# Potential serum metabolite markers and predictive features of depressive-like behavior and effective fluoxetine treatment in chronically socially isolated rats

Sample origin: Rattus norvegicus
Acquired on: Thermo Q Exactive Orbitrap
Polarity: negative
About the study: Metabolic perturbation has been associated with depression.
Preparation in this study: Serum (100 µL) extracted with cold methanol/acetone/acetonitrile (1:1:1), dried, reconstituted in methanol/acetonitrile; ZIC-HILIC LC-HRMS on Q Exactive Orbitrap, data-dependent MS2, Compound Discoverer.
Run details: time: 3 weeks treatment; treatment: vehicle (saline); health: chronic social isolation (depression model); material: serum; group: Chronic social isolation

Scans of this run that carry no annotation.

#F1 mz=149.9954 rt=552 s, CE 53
91.9738 (100)  149.9963 (38)  52.3846 (32)  57.9340 (30)

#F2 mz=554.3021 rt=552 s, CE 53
78.9594 (100)  269.2487 (49)  279.2327 (37)  494.3264 (31)  504.3088 (27)  224.0693 (4)
168.0440 (4)  152.9971 (4)  383.0933 (3)  91.9725 (2)

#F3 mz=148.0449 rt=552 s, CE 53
91.9758 (100)  128.5211 (36)  78.1788 (34)  132.0826 (33)  56.1996 (32)  78.9769 (31)
63.5398 (31)  61.2661 (30)  60.4935 (30)  55.8087 (27)

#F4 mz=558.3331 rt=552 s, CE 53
78.9593 (100)  283.2645 (91)  558.3295 (51)  508.3404 (50)  281.2480 (22)  506.3249 (14)
91.9740 (12)  61.9883 (10)  385.3814 (8)  152.9969 (7)

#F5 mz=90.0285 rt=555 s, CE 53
90.0284 (100)  69.0990 (4)  54.9311 (3)  71.0273 (3)

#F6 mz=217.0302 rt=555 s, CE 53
91.9757 (100)  194.9972 (39)  217.0313 (37)  84.1089 (33)

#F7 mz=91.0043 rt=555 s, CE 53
61.9551 (100)  88.8789 (93)  59.0732 (92)

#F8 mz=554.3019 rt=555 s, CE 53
78.9594 (100)  280.2368 (38)  505.3132 (38)  279.2326 (20)  91.9765 (12)  270.2514 (5)
61.9880 (5)  392.7218 (5)  168.0436 (5)  172.0670 (5)

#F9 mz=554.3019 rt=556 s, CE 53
78.9594 (100)  281.2484 (40)  279.2329 (40)  504.3091 (32)  506.3220 (25)  152.9978 (5)
396.1383 (4)  168.0438 (3)  224.0710 (3)  280.2383 (3)

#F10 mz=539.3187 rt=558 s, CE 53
78.9593 (100)  254.2206 (74)  539.3209 (53)  479.2977 (44)  253.2182 (23)  190.8406 (14)
300.1211 (13)  290.7983 (13)  299.1656 (12)  79.9580 (11)

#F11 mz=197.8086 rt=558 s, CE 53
162.8403 (100)  197.8089 (51)  160.8434 (38)  86.9534 (2)  136.1357 (2)  81.8866 (2)
74.9443 (2)  74.0442 (2)

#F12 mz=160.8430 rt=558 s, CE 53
160.8433 (100)  91.9755 (2)  101.0401 (1)  52.9174 (1)

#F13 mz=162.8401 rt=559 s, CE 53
162.8401 (100)  108.1644 (1)  101.7694 (1)  92.0020 (1)  106.1897 (1)  98.2045 (1)
67.4740 (1)

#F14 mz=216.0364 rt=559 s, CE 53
91.9743 (100)  94.5100 (50)  212.6490 (50)  127.4894 (39)  69.7970 (37)  78.1217 (37)
69.9360 (36)  50.0010 (34)  54.4773 (32)

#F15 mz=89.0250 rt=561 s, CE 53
89.0251 (100)  71.0138 (3)  87.0093 (2)

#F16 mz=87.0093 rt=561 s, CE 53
87.0094 (100)  78.6888 (18)  55.9994 (17)  65.8075 (16)

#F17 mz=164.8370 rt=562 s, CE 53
164.8371 (100)  156.5460 (2)  131.2841 (2)  145.5295 (2)  69.7292 (2)  51.2189 (2)
79.1735 (2)  71.0190 (2)

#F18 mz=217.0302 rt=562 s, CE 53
93.2280 (100)  181.0724 (92)  66.5569 (84)  99.9919 (80)  102.5058 (79)  58.0366 (77)
99.3940 (76)  94.1764 (72)  83.7341 (71)  141.6885 (71)

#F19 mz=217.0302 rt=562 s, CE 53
91.9768 (100)  91.9713 (75)  63.0567 (48)  98.7867 (41)  121.6284 (40)  120.8156 (38)

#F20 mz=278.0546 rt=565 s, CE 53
91.9761 (100)  121.8450 (83)  71.4353 (83)  154.2833 (81)  199.5994 (80)  83.6233 (79)
112.7962 (77)  138.6375 (73)  64.6564 (64)  66.8289 (62)

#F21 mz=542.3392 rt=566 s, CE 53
78.9593 (100)  542.3381 (10)  492.3470 (10)  403.2603 (6)  168.0440 (4)  91.9744 (4)
339.9201 (1)  306.3547 (1)  304.6847 (1)  171.2095 (1)

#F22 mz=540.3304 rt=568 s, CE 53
78.9594 (100)  255.2335 (71)  540.3290 (62)  480.3105 (36)

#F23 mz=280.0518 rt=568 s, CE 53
117.9960 (100)  233.9292 (96)  154.7813 (91)  113.6971 (85)  88.1562 (80)  66.1095 (75)

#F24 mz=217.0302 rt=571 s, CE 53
117.1186 (100)  65.7533 (98)  82.4633 (89)  81.1715 (86)  102.0378 (86)  74.7566 (83)
138.9969 (83)

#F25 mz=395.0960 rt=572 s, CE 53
217.0307 (100)  117.9192 (8)  355.8679 (8)  154.9408 (8)  84.9538 (7)  192.1170 (7)
73.8899 (6)

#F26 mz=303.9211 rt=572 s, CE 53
210.8590 (100)  51.7884 (83)  101.3652 (80)  97.9026 (79)  104.6897 (77)  79.0534 (77)
51.6534 (76)  69.8361 (71)  119.6381 (70)  52.2182 (67)

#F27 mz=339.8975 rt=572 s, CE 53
91.9744 (100)  242.7126 (90)  68.3497 (82)  306.9578 (79)  58.3055 (69)  85.3277 (67)
103.7590 (65)  94.2370 (63)  52.8492 (51)

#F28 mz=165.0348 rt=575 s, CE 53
79.9578 (100)  165.0350 (92)  106.9823 (13)  80.9655 (12)  124.0091 (6)  91.9742 (2)
88.2436 (1)  78.7509 (1)

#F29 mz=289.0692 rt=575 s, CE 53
91.9764 (100)  249.0897 (77)  201.0363 (75)  158.9634 (72)  150.1705 (68)

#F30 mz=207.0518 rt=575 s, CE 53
161.2789 (100)  126.1983 (97)  56.9746 (78)

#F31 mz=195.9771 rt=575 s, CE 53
160.8432 (100)  70.9462 (7)  72.9432 (5)  158.8480 (3)  100.9122 (3)  63.9297 (3)
55.0688 (2)

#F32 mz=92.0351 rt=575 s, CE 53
92.0352 (100)  76.0478 (11)

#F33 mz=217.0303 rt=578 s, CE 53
217.0301 (100)  91.9745 (44)  169.4672 (36)  128.8588 (33)  166.6650 (33)  57.1045 (33)
59.5366 (32)

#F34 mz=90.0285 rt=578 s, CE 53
90.0285 (100)  70.8964 (4)  64.9074 (4)  53.9485 (3)

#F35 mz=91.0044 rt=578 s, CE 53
70.2978 (100)  66.5439 (89)  76.0309 (85)  50.9817 (80)  62.6744 (76)  54.6805 (75)

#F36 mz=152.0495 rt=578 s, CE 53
52.3585 (100)  103.8361 (90)  96.5695 (86)  100.9187 (86)  67.8290 (76)  59.8186 (74)

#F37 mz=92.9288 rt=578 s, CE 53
92.9288 (100)  65.0144 (13)  82.0217 (9)  53.9320 (9)  60.9346 (7)

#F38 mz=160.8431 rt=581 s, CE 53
160.8432 (100)  59.0136 (1)  85.0300 (1)

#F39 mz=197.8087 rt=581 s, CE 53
162.8402 (100)  197.8086 (56)  160.8432 (37)  72.9433 (1)

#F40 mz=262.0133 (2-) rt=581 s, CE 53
269.0460 (100)  79.9577 (82)  349.0021 (43)  117.0361 (38)  85.0302 (24)  268.0386 (21)
59.0136 (20)  71.0141 (18)  99.6642 (14)  241.3723 (14)

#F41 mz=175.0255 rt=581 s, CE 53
87.0092 (100)  173.4430 (21)  75.3147 (20)  79.9579 (19)  122.1827 (17)  73.1170 (17)
69.4338 (15)

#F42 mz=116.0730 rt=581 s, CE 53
116.0730 (100)  86.3140 (5)  69.0683 (4)  65.1743 (4)

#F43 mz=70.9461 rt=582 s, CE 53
67.6424 (100)  61.1635 (93)

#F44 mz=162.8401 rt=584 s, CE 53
162.8403 (100)

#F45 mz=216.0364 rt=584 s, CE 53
216.0372 (100)  183.7658 (41)  100.7352 (35)  65.3453 (34)  86.4869 (34)  206.4943 (33)
157.3060 (33)  65.0381 (28)  66.4565 (28)  85.2418 (28)

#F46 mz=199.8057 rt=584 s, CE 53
164.8371 (100)  162.8403 (97)  199.8060 (69)  119.1792 (8)  53.2315 (8)  175.6182 (8)
68.8407 (7)  53.4019 (6)

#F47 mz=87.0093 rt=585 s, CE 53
87.0093 (100)  69.2899 (10)  64.3256 (9)  62.2014 (9)  51.3511 (9)

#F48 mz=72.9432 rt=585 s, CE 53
72.9433 (100)  71.9472 (48)

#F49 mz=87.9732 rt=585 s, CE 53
86.1409 (100)

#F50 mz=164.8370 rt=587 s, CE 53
164.8372 (100)  79.9577 (6)  76.0591 (1)  68.0578 (1)  112.1234 (1)

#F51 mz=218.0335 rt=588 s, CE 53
55.2928 (100)  147.7878 (96)  131.4346 (95)  61.7186 (94)  94.0588 (88)  131.4442 (88)
50.8332 (72)

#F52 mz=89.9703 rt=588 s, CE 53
78.5394 (100)  74.8821 (91)  64.7757 (87)  52.5946 (85)  58.5887 (84)  65.4128 (80)

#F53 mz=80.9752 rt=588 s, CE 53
65.2538 (100)  72.2820 (100)  63.7960 (97)  50.7380 (94)  66.6073 (93)  60.1518 (90)
70.1828 (88)

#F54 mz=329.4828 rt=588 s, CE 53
91.9740 (100)  70.9462 (67)  72.9432 (59)  87.9734 (51)  194.0223 (50)  123.9984 (49)
54.9287 (39)

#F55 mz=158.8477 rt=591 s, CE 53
158.8478 (100)  91.9734 (5)

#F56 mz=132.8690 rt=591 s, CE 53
132.8692 (100)  71.0139 (48)  115.0050 (45)  72.9932 (12)

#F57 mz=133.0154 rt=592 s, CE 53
115.0051 (100)  71.0140 (71)  133.0155 (54)  72.9933 (35)  129.8274 (7)

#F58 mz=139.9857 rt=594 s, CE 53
95.9354 (100)  139.9859 (56)  76.0228 (7)  96.9434 (2)  99.9701 (1)  73.8788 (1)
129.1482 (1)

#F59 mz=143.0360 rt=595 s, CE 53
85.0301 (100)  71.0139 (94)  87.0096 (77)  69.0346 (75)

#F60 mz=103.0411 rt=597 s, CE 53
59.0136 (100)  103.0412 (81)  57.0344 (33)  73.0297 (23)
